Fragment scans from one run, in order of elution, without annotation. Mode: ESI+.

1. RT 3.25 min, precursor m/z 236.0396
109.074	5
116.049	11
119.059	5
134.061	21
137.106	6
144.046	20
146.062	5
160.080	9
162.055	100
192.032	6
202.016	10
208.003	7
210.044	8
217.994	7
220.029	9
221.983	6
228.054	6

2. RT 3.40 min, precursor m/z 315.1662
86.098	7
102.093	6
105.070	5
107.053	5
110.069	12
112.114	5
114.066	100
119.050	5
120.080	17
129.103	6
130.088	7
134.098	5
146.060	6
166.061	10
169.135	7
189.106	6
194.062	5
206.117	5
208.098	10
209.028	6
210.113	7
219.113	5
236.092	9
243.071	5
298.168	5
313.121	8
315.169	8

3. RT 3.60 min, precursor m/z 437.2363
86.097	10
110.072	16
120.083	8
156.078	8
177.048	5
226.040	6
303.173	6
360.156	5
419.151	6
437.235	100

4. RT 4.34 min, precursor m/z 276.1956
93.067	5
134.944	6
149.048	6
176.142	18
198.929	26
216.941	25
234.951	100
236.945	9
252.963	15
276.194	8

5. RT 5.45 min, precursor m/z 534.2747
411.218	9
429.230	15
445.229	11
447.241	49
448.246	20
463.237	33
464.240	11
465.252	100
466.255	25
467.251	4
481.252	13
483.264	23
484.266	5
493.243	6
511.255	18
512.261	5
531.364	4

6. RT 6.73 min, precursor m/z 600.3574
559.334	11
560.340	4
575.324	4
577.342	100
578.345	36
579.353	8
595.353	23
596.355	13

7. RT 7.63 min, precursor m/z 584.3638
279.228	10
297.242	5
513.288	7
531.299	14
543.338	8
544.344	5
549.309	5
558.324	5
559.290	6
561.347	100
562.348	29
563.351	9
579.361	17

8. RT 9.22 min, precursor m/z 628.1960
73.048	7
149.045	6
167.056	6
223.064	50
224.064	13
225.044	16
226.042	5
266.998	14
281.051	18
285.009	31
286.009	6
287.009	4
297.084	9
299.061	50
300.062	15
301.061	7
341.020	6
342.024	5
355.069	100
356.071	37
357.068	19
359.029	19
360.030	9
371.102	23
372.104	8
373.096	6
429.086	13
430.090	5

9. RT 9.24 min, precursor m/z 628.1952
73.048	12
91.056	5
149.045	6
167.055	5
207.034	5
223.063	53
224.063	9
225.044	22
267.001	9
281.051	12
282.050	6
285.008	33
286.009	10
287.008	7
297.085	9
299.062	45
300.060	12
301.058	6
341.017	7
355.071	100
356.072	35
357.067	18
359.029	20
360.028	10
371.101	14
372.105	6
429.088	10
430.090	4

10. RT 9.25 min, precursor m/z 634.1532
167.055	10
223.060	9
224.065	16
225.061	17
227.044	10
286.012	9
287.011	13
299.061	13
301.060	17
356.069	23
357.070	17
358.072	25
359.073	10
361.029	11
634.154	100

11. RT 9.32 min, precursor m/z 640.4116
87.044	15
617.410	5
640.410	100

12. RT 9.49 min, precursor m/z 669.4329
87.044	13
184.890	4
203.126	8
646.432	9
646.941	5
669.429	100

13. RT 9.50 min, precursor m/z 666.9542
87.044	100
203.130	43

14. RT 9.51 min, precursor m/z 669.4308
87.044	12
261.172	6
646.433	8
669.431	100

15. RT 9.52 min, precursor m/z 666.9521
87.045	100
646.422	38
646.949	39

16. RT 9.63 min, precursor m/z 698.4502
87.044	15
145.087	4
203.127	4
675.447	5
698.453	100

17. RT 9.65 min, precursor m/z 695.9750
87.045	100
675.452	27
675.958	21

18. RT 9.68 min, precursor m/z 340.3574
88.076	16
340.358	100

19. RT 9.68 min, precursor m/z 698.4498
87.044	12
203.129	8
675.956	4
698.454	100

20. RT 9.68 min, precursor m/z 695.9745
87.045	100
675.465	37

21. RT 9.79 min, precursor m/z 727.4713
87.044	11
203.128	4
261.174	3
724.819	5
725.152	7
725.494	12
725.832	12
727.474	100

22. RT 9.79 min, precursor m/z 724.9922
87.044	100
88.049	18
117.090	20
145.084	24
175.131	16
200.123	32
704.479	27

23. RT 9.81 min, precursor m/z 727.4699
87.044	18
145.087	6
203.126	3
399.238	3
704.466	5
705.482	4
724.817	7
725.148	7
725.497	14
725.830	12
727.475	100

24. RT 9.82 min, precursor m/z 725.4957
87.045	100
88.048	30
117.091	27
175.134	33
203.130	55
380.250	29
533.332	36
704.485	35
704.973	38
722.489	27
725.495	70

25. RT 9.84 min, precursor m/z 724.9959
87.045	100
145.088	14
203.127	36
341.201	14
475.292	15

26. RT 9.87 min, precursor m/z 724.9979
87.045	100
203.129	38
533.337	24
704.471	27
704.971	18

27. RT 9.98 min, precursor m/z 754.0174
87.045	100
203.128	72
733.496	29

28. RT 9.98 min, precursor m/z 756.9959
87.044	20
203.125	3
417.246	3
733.489	4
756.992	100

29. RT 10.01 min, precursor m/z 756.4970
87.044	11
145.083	4
203.127	3
359.208	4
733.493	4
734.503	3
756.497	100

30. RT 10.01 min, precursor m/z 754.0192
87.044	100
203.125	52
417.241	21

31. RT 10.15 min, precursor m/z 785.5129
87.045	18
203.131	5
261.167	5
284.818	3
359.203	3
591.373	3
762.526	3
783.537	4
785.515	100

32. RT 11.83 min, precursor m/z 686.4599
87.047	17
107.966	6
117.094	5
158.964	19
226.952	14
229.136	5
417.233	8
670.779	5
671.144	7
683.442	9
686.452	100

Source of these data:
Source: Mus musculus
Mass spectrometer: maXis
Preparation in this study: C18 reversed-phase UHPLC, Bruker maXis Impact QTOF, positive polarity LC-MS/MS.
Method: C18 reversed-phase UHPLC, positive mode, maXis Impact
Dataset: SEED - Role of type I and type II natural killer T (NKT) cells in NASH (Non-alcoholic steatohepatitis)
